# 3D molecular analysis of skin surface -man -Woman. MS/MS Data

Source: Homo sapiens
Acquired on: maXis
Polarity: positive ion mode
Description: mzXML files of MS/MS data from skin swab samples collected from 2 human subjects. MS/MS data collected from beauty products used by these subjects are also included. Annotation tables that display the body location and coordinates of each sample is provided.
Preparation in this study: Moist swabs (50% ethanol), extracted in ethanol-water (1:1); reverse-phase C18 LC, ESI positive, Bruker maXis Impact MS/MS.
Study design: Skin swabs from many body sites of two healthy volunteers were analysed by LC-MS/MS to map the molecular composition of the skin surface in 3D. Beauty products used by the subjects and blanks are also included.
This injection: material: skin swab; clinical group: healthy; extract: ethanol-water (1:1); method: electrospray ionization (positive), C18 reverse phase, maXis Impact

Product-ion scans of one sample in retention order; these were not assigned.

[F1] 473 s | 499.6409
258.175 313; 289.180 253; 322.944 337; 344.784 313; 346.200 289; 346.937 307; 356.253 265; 365.796 319; 405.363 277; 433.338 283
440.316 313; 454.254 361; 455.336 331; 497.358 999

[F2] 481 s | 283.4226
93.068 489; 112.118 520; 123.115 479; 126.133 560; 149.136 826; 163.157 500; 177.163 928; 182.160 500; 220.209 500; 247.239 999
265.248 591; 265.285 500; 268.258 530; 268.767 591

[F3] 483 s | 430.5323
188.113 661; 265.194 540; 299.247 715; 309.175 702; 333.144 661; 355.276 607; 397.300 580; 419.258 567; 420.220 567; 420.301 648
427.318 580; 428.265 580; 428.343 999; 428.816 715

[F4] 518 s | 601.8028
116.935 500; 231.140 500; 272.195 543; 314.992 689; 398.899 431; 407.887 448; 416.670 500; 492.415 534; 532.845 465; 583.384 465
584.619 525; 598.403 947; 598.899 793; 599.407 999

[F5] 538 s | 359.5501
81.083 344; 107.070 999; 108.073 352; 112.123 360; 122.090 229; 155.177 328; 158.959 418; 184.890 279; 197.229 352; 253.299 279
275.978 369; 322.324 197; 339.347 336; 357.224 491

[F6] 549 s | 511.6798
117.088 364; 135.001 412; 166.087 492; 224.007 420; 235.182 563; 264.702 436; 270.967 364; 293.232 999; 293.722 436; 351.257 484
458.252 492; 509.222 364; 509.402 381; 509.832 364

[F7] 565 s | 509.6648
135.056 418; 193.216 509; 214.220 472; 239.204 436; 242.775 509; 243.297 427; 271.297 563; 273.265 436; 315.113 545; 345.418 481
413.421 454; 505.525 454; 506.796 518; 507.498 999

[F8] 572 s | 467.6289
134.998 599; 223.018 799; 224.152 763; 224.969 926; 226.948 726; 265.965 781; 270.989 854; 338.972 635; 393.339 744; 424.255 781
465.056 999; 465.211 617; 465.380 672; 465.460 635

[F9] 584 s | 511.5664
131.098 135; 132.986 125; 135.001 208; 142.938 999; 173.085 109; 227.178 114; 270.993 132; 308.966 99; 309.997 135; 475.809 122
508.325 99; 508.876 145; 509.183 104; 509.353 96

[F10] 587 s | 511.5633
77.952 135; 104.053 135; 142.938 999; 160.948 119; 273.792 154; 304.961 116; 425.143 114; 425.174 119; 447.292 133; 470.888 135
508.349 238; 508.876 133; 509.375 341; 509.387 322

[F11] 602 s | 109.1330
108.081 760; 108.107 619; 109.077 999

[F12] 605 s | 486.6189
90.980 999; 116.993 583; 155.068 599; 242.920 766; 284.948 733; 292.212 666; 303.746 865; 321.246 899; 381.284 616; 385.250 599
423.863 933; 445.194 549; 483.338 649; 484.271 816
